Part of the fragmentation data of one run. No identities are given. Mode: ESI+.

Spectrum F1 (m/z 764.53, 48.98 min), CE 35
455.35 ... 2% | 567.30 ... 3% | 585.39 ... 17% | 595.42 ... 100% | 623.37 ... 8% | 728.69 ... 2% | 729.40 ... 3%

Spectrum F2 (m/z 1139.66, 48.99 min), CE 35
1010.54 ... 4% | 1053.52 ... 2% | 1081.55 ... 100% | 1111.68 ... 3% | 1121.57 ... 38%

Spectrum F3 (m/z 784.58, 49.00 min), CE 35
279.18 ... 2% | 289.42 ... 17% | 443.46 ... 18% | 445.32 ... 4% | 445.97 ... 2% | 469.26 ... 10% | 502.42 ... 54% | 504.30 ... 49% | 520.23 ... 15% | 522.14 ... 100% | 578.50 ... 4% | 590.48 ... 7% | 595.43 ... 25% | 601.48 ... 14%

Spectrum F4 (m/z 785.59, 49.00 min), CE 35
317.06 ... 18% | 468.90 ... 11% | 502.32 ... 50% | 503.31 ... 18% | 504.49 ... 100% | 505.69 ... 8% | 520.30 ... 78% | 522.14 ... 44% | 526.02 ... 7% | 601.26 ... 18% | 602.28 ... 8% | 613.40 ... 8% | 616.66 ... 7% | 643.26 ... 11%

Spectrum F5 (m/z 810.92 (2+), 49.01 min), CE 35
666.12 ... 13% | 679.79 ... 31% | 680.42 ... 25% | 722.31 ... 9% | 722.92 ... 8% | 727.56 ... 6% | 736.54 ... 100% | 737.40 ... 9% | 788.05 ... 19% | 793.71 ... 8% | 1065.47 ... 8% | 1164.51 ... 20% | 1165.48 ... 10% | 1221.54 ... 7%

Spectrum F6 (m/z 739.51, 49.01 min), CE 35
597.56 ... 65% | 598.44 ... 100%

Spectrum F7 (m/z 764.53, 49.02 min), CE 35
496.05 ... 4% | 501.17 ... 2% | 567.40 ... 3% | 585.48 ... 18% | 595.33 ... 100% | 623.33 ... 7%

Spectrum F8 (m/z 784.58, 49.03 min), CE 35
263.54 ... 4% | 443.39 ... 14% | 502.30 ... 76% | 504.25 ... 100% | 520.15 ... 80% | 522.46 ... 32% | 573.25 ... 6% | 601.42 ... 16% | 643.53 ... 8% | 644.84 ... 3% | 661.76 ... 18% | 738.70 ... 10% | 766.27 ... 6%

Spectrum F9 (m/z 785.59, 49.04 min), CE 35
320.38 ... 15% | 502.48 ... 43% | 503.47 ... 53% | 504.43 ... 65% | 505.40 ... 41% | 507.42 ... 22% | 520.39 ... 100% | 521.47 ... 69% | 522.41 ... 21% | 523.51 ... 43% | 553.31 ... 22% | 601.34 ... 24% | 614.19 ... 13% | 752.86 ... 20%

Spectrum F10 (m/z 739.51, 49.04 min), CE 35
597.55 ... 32% | 598.48 ... 100%

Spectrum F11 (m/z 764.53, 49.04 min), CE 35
567.62 ... 6% | 585.36 ... 14% | 595.40 ... 100% | 623.35 ... 20% | 624.37 ... 2% | 711.06 ... 4% | 728.86 ... 3% | 746.42 ... 3%

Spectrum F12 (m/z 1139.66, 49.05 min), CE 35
1010.56 ... 4% | 1053.56 ... 3% | 1081.57 ... 100% | 1082.60 ... 2% | 1111.53 ... 2% | 1121.56 ... 41%

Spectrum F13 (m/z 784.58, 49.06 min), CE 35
317.54 ... 18% | 337.24 ... 7% | 485.03 ... 18% | 502.40 ... 100% | 504.32 ... 50% | 520.31 ... 35% | 522.30 ... 21% | 601.73 ... 5% | 615.68 ... 6% | 751.92 ... 11% | 766.48 ... 8%

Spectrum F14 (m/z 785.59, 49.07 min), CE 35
332.11 ... 15% | 491.07 ... 15% | 502.45 ... 95% | 503.57 ... 45% | 504.39 ... 100% | 505.52 ... 76% | 519.41 ... 35% | 522.16 ... 51% | 548.03 ... 30% | 601.47 ... 16% | 644.11 ... 25% | 645.18 ... 70% | 654.74 ... 16% | 767.46 ... 18%

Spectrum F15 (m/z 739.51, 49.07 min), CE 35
597.62 ... 26% | 598.41 ... 100%

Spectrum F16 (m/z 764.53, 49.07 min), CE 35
453.36 ... 2% | 502.01 ... 2% | 567.60 ... 6% | 585.51 ... 11% | 595.36 ... 100% | 623.47 ... 14% | 729.38 ... 2% | 737.31 ... 2% | 746.56 ... 3%

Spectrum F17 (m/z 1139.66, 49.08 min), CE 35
1010.51 ... 4% | 1053.54 ... 3% | 1081.56 ... 100% | 1111.55 ... 3% | 1121.60 ... 37%

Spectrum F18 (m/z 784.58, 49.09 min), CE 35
335.22 ... 25% | 387.39 ... 7% | 502.29 ... 53% | 503.80 ... 81% | 504.54 ... 84% | 520.21 ... 84% | 522.60 ... 100% | 601.37 ... 23%

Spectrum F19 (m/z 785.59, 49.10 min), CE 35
351.24 ... 17% | 445.48 ... 8% | 446.15 ... 8% | 502.27 ... 100% | 503.44 ... 40% | 504.36 ... 84% | 505.54 ... 45% | 520.14 ... 51% | 521.42 ... 26% | 522.44 ... 35% | 590.56 ... 8% | 601.61 ... 28% | 645.60 ... 21% | 653.58 ... 10%

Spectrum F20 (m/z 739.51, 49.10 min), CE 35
597.42 ... 25% | 598.41 ... 100%

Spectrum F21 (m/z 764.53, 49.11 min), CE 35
307.31 ... 3% | 553.96 ... 4% | 567.36 ... 2% | 581.12 ... 4% | 585.46 ... 15% | 595.44 ... 100% | 623.45 ... 11% | 721.47 ... 2% | 746.25 ... 2%

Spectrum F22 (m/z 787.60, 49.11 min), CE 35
497.37 ... 32% | 502.26 ... 100% | 503.41 ... 33% | 504.42 ... 70% | 506.10 ... 79% | 518.75 ... 31% | 519.73 ... 47% | 520.52 ... 43% | 522.62 ... 37% | 553.21 ... 29% | 577.29 ... 36% | 646.40 ... 52% | 701.95 ... 36% | 741.06 ... 84%

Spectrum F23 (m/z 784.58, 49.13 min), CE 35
307.17 ... 5% | 335.22 ... 20% | 364.14 ... 4% | 469.28 ... 5% | 502.25 ... 100% | 504.41 ... 92% | 520.20 ... 40% | 522.27 ... 15% | 601.62 ... 26% | 643.96 ... 4% | 671.67 ... 6%

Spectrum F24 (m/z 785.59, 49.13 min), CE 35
313.09 ... 9% | 317.19 ... 22% | 387.37 ... 15% | 475.41 ... 17% | 484.93 ... 14% | 502.31 ... 100% | 503.59 ... 22% | 504.29 ... 46% | 505.63 ... 29% | 515.18 ... 14% | 520.38 ... 54% | 521.27 ... 18% | 522.33 ... 20% | 553.12 ... 14%

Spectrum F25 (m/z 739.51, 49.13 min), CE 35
597.60 ... 27% | 598.41 ... 100%

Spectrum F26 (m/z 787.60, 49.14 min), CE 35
317.28 ... 49% | 333.30 ... 40% | 476.34 ... 83% | 497.24 ... 38% | 504.35 ... 79% | 506.49 ... 60% | 507.33 ... 99% | 519.24 ... 64% | 601.73 ... 70% | 617.87 ... 39% | 646.37 ... 76% | 646.99 ... 100% | 648.29 ... 47% | 740.77 ... 42%

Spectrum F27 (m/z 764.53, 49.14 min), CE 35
500.31 ... 2% | 511.44 ... 2% | 585.43 ... 17% | 595.33 ... 100% | 623.44 ... 11%

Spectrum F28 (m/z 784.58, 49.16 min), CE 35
450.39 ... 7% | 462.07 ... 13% | 491.57 ... 4% | 502.11 ... 81% | 502.77 ... 4% | 504.34 ... 100% | 505.25 ... 7% | 520.25 ... 11% | 522.17 ... 27% | 524.99 ... 4% | 601.31 ... 24% | 614.39 ... 12% | 672.41 ... 15% | 726.48 ... 4%

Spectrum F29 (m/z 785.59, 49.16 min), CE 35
231.14 ... 17% | 289.32 ... 18% | 358.98 ... 27% | 502.22 ... 100% | 503.36 ... 57% | 504.43 ... 80% | 505.14 ... 24% | 520.20 ... 19% | 521.64 ... 22% | 522.54 ... 26% | 601.43 ... 17% | 631.09 ... 16% | 644.68 ... 17% | 646.66 ... 27%

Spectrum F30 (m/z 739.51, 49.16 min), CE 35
597.54 ... 28% | 598.39 ... 100%

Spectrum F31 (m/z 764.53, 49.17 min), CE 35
317.34 ... 3% | 397.17 ... 2% | 503.63 ... 2% | 567.44 ... 4% | 585.41 ... 22% | 595.34 ... 100% | 597.65 ... 4% | 623.02 ... 2% | 623.67 ... 5% | 644.28 ... 4% | 705.03 ... 3% | 736.51 ... 3% | 746.46 ... 4%

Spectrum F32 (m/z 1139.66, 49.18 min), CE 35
1010.50 ... 4% | 1053.55 ... 4% | 1081.57 ... 100% | 1111.64 ... 3% | 1121.58 ... 38%

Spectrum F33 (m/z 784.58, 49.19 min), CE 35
502.33 ... 55% | 503.09 ... 24% | 504.46 ... 100% | 520.20 ... 66% | 601.42 ... 6% | 643.38 ... 23% | 739.64 ... 34%

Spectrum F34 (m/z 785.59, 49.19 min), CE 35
289.05 ... 16% | 349.37 ... 35% | 463.41 ... 36% | 491.45 ... 20% | 502.40 ... 100% | 503.45 ... 25% | 504.46 ... 95% | 505.34 ... 16% | 520.39 ... 58% | 522.28 ... 53% | 523.16 ... 14% | 553.17 ... 43% | 644.05 ... 22% | 673.03 ... 13%

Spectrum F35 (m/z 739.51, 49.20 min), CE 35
597.56 ... 21% | 598.42 ... 100%

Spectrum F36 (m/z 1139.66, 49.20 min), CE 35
1010.61 ... 4% | 1053.60 ... 3% | 1081.57 ... 100% | 1082.50 ... 2% | 1111.67 ... 3% | 1121.59 ... 38%

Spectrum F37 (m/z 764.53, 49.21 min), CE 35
558.76 ... 3% | 585.34 ... 10% | 595.39 ... 100% | 623.22 ... 8% | 647.67 ... 2% | 721.31 ... 3% | 729.27 ... 3%

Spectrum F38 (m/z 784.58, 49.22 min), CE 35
389.41 ... 8% | 415.24 ... 15% | 463.57 ... 15% | 485.42 ... 17% | 502.28 ... 24% | 502.91 ... 33% | 504.49 ... 100% | 520.45 ... 12% | 522.11 ... 59% | 572.60 ... 26% | 601.63 ... 13% | 622.38 ... 44% | 643.52 ... 40% | 649.26 ... 5%

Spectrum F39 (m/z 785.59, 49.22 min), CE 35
359.35 ... 7% | 502.43 ... 91% | 503.28 ... 16% | 504.48 ... 100% | 505.50 ... 42% | 507.49 ... 9% | 520.27 ... 44% | 521.22 ... 7% | 522.59 ... 52% | 523.54 ... 8% | 553.00 ... 6% | 555.98 ... 6% | 601.49 ... 8% | 644.72 ... 34%

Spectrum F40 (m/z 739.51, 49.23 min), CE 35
597.61 ... 33% | 598.55 ... 100%

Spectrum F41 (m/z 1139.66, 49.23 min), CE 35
1010.53 ... 5% | 1053.66 ... 3% | 1081.57 ... 100% | 1082.50 ... 2% | 1111.55 ... 3% | 1121.56 ... 39%

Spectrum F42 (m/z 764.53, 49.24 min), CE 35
335.15 ... 3% | 585.47 ... 10% | 595.36 ... 100% | 623.46 ... 10% | 746.02 ... 4%

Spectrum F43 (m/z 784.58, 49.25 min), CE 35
312.45 ... 23% | 447.84 ... 15% | 502.29 ... 96% | 504.29 ... 90% | 520.43 ... 30% | 522.38 ... 100% | 590.11 ... 5% | 601.48 ... 3% | 670.27 ... 6% | 694.28 ... 21%

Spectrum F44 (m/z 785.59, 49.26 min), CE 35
313.07 ... 25% | 317.27 ... 14% | 434.49 ... 13% | 469.26 ... 24% | 502.21 ... 100% | 503.33 ... 57% | 504.33 ... 82% | 505.35 ... 22% | 520.04 ... 45% | 521.34 ... 13% | 522.58 ... 46% | 523.63 ... 8% | 553.36 ... 14% | 645.04 ... 10%

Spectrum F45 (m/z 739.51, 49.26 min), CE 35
597.54 ... 25% | 598.41 ... 100%

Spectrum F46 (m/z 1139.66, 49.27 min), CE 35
1010.50 ... 4% | 1053.63 ... 4% | 1081.54 ... 100% | 1111.60 ... 3% | 1121.60 ... 40%

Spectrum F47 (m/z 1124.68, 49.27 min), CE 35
864.53 ... 2% | 995.55 ... 8% | 1038.65 ... 3% | 1066.49 ... 100% | 1067.60 ... 2% | 1096.71 ... 4% | 1106.56 ... 24%

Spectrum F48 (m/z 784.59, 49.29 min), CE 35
445.41 ... 15% | 463.50 ... 31% | 469.52 ... 13% | 472.19 ... 5% | 502.14 ... 100% | 502.75 ... 56% | 504.44 ... 77% | 520.16 ... 51% | 522.39 ... 81% | 573.71 ... 10% | 601.38 ... 5% | 622.84 ... 31% | 643.49 ... 55% | 673.09 ... 16%

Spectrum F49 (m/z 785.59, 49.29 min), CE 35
317.31 ... 15% | 334.92 ... 16% | 444.49 ... 11% | 502.26 ... 84% | 503.39 ... 17% | 504.48 ... 100% | 505.86 ... 46% | 520.35 ... 24% | 522.27 ... 49% | 523.23 ... 24% | 601.32 ... 16% | 643.95 ... 43% | 645.77 ... 31% | 725.01 ... 9%

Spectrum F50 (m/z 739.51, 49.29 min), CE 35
597.56 ... 25% | 598.42 ... 100%

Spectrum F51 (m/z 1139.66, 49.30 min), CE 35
1010.43 ... 4% | 1053.60 ... 3% | 1081.56 ... 100% | 1111.65 ... 3% | 1121.60 ... 35%

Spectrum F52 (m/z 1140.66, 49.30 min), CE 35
1011.55 ... 4% | 1054.61 ... 2% | 1082.50 ... 100% | 1112.62 ... 3% | 1122.53 ... 40%

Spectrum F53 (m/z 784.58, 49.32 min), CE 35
313.20 ... 5% | 443.05 ... 9% | 445.40 ... 23% | 453.28 ... 3% | 502.42 ... 100% | 504.52 ... 57% | 520.56 ... 61% | 522.13 ... 25% | 553.54 ... 75% | 575.36 ... 34% | 597.37 ... 6% | 601.62 ... 33% | 698.23 ... 17%

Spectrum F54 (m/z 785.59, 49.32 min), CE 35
293.18 ... 26% | 336.71 ... 22% | 341.41 ... 30% | 358.97 ... 19% | 361.01 ... 31% | 469.09 ... 31% | 498.08 ... 27% | 502.14 ... 19% | 503.22 ... 57% | 504.51 ... 100% | 505.14 ... 17% | 520.35 ... 81% | 522.33 ... 45% | 644.44 ... 38%

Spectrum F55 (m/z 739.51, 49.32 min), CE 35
597.81 ... 45% | 598.47 ... 100%

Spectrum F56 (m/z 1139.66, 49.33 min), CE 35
1010.52 ... 5% | 1053.61 ... 3% | 1081.59 ... 100% | 1111.66 ... 2% | 1121.61 ... 40%

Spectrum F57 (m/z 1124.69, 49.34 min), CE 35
995.66 ... 7% | 1038.58 ... 4% | 1066.51 ... 100% | 1067.62 ... 2% | 1096.63 ... 4% | 1106.01 ... 2% | 1106.62 ... 21%

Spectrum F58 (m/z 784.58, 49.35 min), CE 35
258.10 ... 24% | 337.35 ... 31% | 413.96 ... 24% | 445.30 ... 34% | 445.99 ... 37% | 502.13 ... 57% | 504.35 ... 54% | 520.54 ... 100% | 522.60 ... 55% | 553.18 ... 34% | 601.56 ... 26% | 642.99 ... 23% | 646.34 ... 24% | 666.54 ... 14%

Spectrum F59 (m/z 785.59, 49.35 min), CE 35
249.94 ... 11% | 286.39 ... 15% | 444.70 ... 22% | 497.67 ... 9% | 502.38 ... 58% | 504.02 ... 38% | 505.20 ... 45% | 520.30 ... 64% | 521.30 ... 49% | 522.34 ... 100% | 546.13 ... 18% | 601.44 ... 27% | 602.66 ... 22% | 644.69 ... 19%

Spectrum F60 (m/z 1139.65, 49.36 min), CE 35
1010.44 ... 4% | 1053.55 ... 4% | 1081.58 ... 100% | 1082.54 ... 3% | 1111.42 ... 2% | 1121.58 ... 40%

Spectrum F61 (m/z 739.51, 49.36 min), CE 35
597.60 ... 21% | 598.50 ... 100%

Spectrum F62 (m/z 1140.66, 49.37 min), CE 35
1011.55 ... 4% | 1054.47 ... 3% | 1082.51 ... 100% | 1122.55 ... 38%

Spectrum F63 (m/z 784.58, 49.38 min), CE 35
387.39 ... 6% | 454.33 ... 27% | 502.33 ... 100% | 503.82 ... 48% | 506.01 ... 36% | 520.29 ... 61% | 522.38 ... 28% | 573.46 ... 6% | 601.53 ... 16% | 643.10 ... 28%

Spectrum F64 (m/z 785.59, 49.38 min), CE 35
430.85 ... 17% | 473.34 ... 23% | 502.36 ... 100% | 503.33 ... 31% | 504.48 ... 83% | 505.37 ... 44% | 506.27 ... 18% | 517.91 ... 13% | 520.18 ... 65% | 521.28 ... 16% | 522.32 ... 20% | 553.39 ... 19% | 601.55 ... 25% | 643.81 ... 40%

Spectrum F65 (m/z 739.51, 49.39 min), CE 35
597.74 ... 22% | 598.40 ... 100%

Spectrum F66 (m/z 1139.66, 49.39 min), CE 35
1010.54 ... 4% | 1053.59 ... 3% | 1081.53 ... 100% | 1082.58 ... 2% | 1111.65 ... 3% | 1121.55 ... 37%

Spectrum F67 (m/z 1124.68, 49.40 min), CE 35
864.46 ... 3% | 995.56 ... 6% | 1038.56 ... 4% | 1065.92 ... 15% | 1066.58 ... 100% | 1067.57 ... 2% | 1096.51 ... 4% | 1106.60 ... 26%

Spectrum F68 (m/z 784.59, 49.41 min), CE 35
317.31 ... 9% | 502.40 ... 100% | 503.75 ... 3% | 504.36 ... 93% | 520.16 ... 14% | 522.31 ... 39% | 573.57 ... 3% | 601.18 ... 28% | 642.05 ... 21%

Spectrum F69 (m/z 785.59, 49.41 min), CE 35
311.37 ... 11% | 469.11 ... 18% | 470.13 ... 8% | 502.34 ... 71% | 503.39 ... 15% | 504.48 ... 100% | 505.53 ... 40% | 520.40 ... 57% | 521.45 ... 10% | 522.35 ... 42% | 601.32 ... 21% | 643.47 ... 18% | 741.15 ... 7% | 766.14 ... 7%

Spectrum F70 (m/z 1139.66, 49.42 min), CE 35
1010.54 ... 4% | 1053.53 ... 3% | 1081.51 ... 100% | 1111.63 ... 2% | 1121.54 ... 39%

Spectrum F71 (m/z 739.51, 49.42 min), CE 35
597.91 ... 41% | 598.55 ... 100%

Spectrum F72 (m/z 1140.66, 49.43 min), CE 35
1011.55 ... 4% | 1054.66 ... 3% | 1081.70 ... 25% | 1082.59 ... 100% | 1112.62 ... 2% | 1121.75 ... 7% | 1122.61 ... 43%

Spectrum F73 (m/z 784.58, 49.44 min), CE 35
258.41 ... 33% | 313.31 ... 4% | 335.23 ... 15% | 502.16 ... 90% | 504.24 ... 57% | 520.44 ... 47% | 521.91 ... 22% | 522.58 ... 100% | 570.02 ... 33% | 601.70 ... 54% | 610.44 ... 5% | 642.92 ... 8% | 766.40 ... 7%

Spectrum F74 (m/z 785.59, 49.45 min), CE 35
315.32 ... 4% | 366.77 ... 3% | 492.48 ... 7% | 502.41 ... 51% | 503.35 ... 6% | 504.29 ... 100% | 505.17 ... 24% | 510.18 ... 15% | 520.32 ... 9% | 521.26 ... 11% | 522.29 ... 32% | 523.02 ... 7% | 645.68 ... 6%

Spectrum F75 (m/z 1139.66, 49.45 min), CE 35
1010.50 ... 4% | 1053.52 ... 3% | 1081.58 ... 100% | 1111.57 ... 3% | 1121.59 ... 37%

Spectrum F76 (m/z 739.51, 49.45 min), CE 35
597.60 ... 19% | 598.40 ... 100%

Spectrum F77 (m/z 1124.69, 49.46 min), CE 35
864.50 ... 2% | 995.57 ... 7% | 1038.53 ... 5% | 1065.84 ... 12% | 1066.59 ... 100% | 1067.54 ... 2% | 1096.57 ... 5% | 1106.55 ... 27%

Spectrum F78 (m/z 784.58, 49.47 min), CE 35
311.45 ... 12% | 432.33 ... 10% | 502.48 ... 44% | 504.47 ... 29% | 520.43 ... 71% | 522.24 ... 100% | 590.28 ... 14% | 601.69 ... 13% | 643.46 ... 69% | 667.46 ... 16%

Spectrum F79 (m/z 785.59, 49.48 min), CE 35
351.19 ... 11% | 452.89 ... 12% | 455.37 ... 15% | 463.17 ... 23% | 502.17 ... 46% | 503.20 ... 44% | 504.42 ... 86% | 505.70 ... 100% | 520.24 ... 74% | 521.45 ... 39% | 524.64 ... 18% | 559.24 ... 18% | 601.94 ... 27% | 645.13 ... 47%

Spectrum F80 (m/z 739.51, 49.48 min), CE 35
597.50 ... 14% | 598.37 ... 100%

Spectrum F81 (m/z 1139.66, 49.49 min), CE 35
1010.46 ... 3% | 1053.50 ... 3% | 1081.58 ... 100% | 1082.64 ... 3% | 1111.59 ... 2% | 1121.59 ... 37%

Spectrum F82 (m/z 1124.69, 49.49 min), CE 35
994.60 ... 2% | 995.59 ... 6% | 1038.63 ... 3% | 1065.69 ... 25% | 1066.58 ... 100% | 1096.74 ... 5% | 1105.73 ... 4% | 1106.62 ... 24%

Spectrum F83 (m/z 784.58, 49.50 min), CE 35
306.97 ... 19% | 445.33 ... 46% | 502.53 ... 100% | 504.43 ... 95% | 506.01 ... 31% | 520.33 ... 46% | 522.29 ... 92% | 553.25 ... 18% | 571.43 ... 36% | 601.30 ... 74% | 644.66 ... 50% | 760.86 ... 68%

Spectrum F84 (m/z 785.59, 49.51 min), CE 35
277.13 ... 10% | 445.41 ... 15% | 502.37 ... 100% | 503.37 ... 68% | 504.48 ... 50% | 505.34 ... 46% | 520.24 ... 59% | 521.64 ... 21% | 522.46 ... 63% | 523.51 ... 35% | 525.21 ... 15% | 553.59 ... 26% | 645.01 ... 18% | 645.64 ... 13%

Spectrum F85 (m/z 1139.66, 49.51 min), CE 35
1010.53 ... 4% | 1053.53 ... 3% | 1081.59 ... 100% | 1111.61 ... 3% | 1121.58 ... 40%

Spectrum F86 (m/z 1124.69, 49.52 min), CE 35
864.44 ... 2% | 949.64 ... 2% | 994.94 ... 2% | 995.63 ... 7% | 1038.57 ... 5% | 1065.91 ... 11% | 1066.60 ... 100% | 1067.61 ... 3% | 1096.53 ... 4% | 1106.60 ... 27%

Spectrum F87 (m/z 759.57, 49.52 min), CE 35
272.98 ... 31% | 312.93 ... 38% | 416.22 ... 55% | 427.41 ... 37% | 459.43 ... 39% | 462.34 ... 74% | 496.10 ... 65% | 503.78 ... 94% | 546.83 ... 35% | 553.66 ... 97% | 663.30 ... 100% | 696.76 ... 51% | 718.30 ... 60% | 741.61 ... 98%

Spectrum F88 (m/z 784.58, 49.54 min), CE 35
335.33 ... 9% | 445.25 ... 41% | 453.28 ... 10% | 500.41 ... 9% | 502.45 ... 100% | 504.47 ... 51% | 519.54 ... 11% | 522.39 ... 19% | 573.53 ... 22% | 575.65 ... 11% | 599.88 ... 12% | 601.56 ... 54% | 725.08 ... 36% | 757.19 ... 14%

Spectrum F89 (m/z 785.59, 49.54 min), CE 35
303.35 ... 94% | 446.30 ... 36% | 485.32 ... 39% | 496.92 ... 35% | 503.19 ... 94% | 504.26 ... 46% | 505.38 ... 100% | 507.12 ... 45% | 520.27 ... 57% | 521.47 ... 31% | 522.32 ... 54% | 574.47 ... 50% | 591.43 ... 40% | 644.61 ... 58%

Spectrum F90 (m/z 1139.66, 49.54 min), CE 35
1010.56 ... 5% | 1053.55 ... 4% | 1081.57 ... 100% | 1111.59 ... 3% | 1121.58 ... 38%

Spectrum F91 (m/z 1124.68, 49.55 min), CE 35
864.50 ... 2% | 995.56 ... 7% | 1038.68 ... 4% | 1065.72 ... 18% | 1066.62 ... 100% | 1096.59 ... 5% | 1106.08 ... 7% | 1106.74 ... 22%

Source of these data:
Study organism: Spinacia oleracea
Acquired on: LTQ-FT (Thermo Fisher Scientific)
Sample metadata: cultivar: Kurohaminstarland; tissue: leaf; organism: Spinacia oleracea
Study: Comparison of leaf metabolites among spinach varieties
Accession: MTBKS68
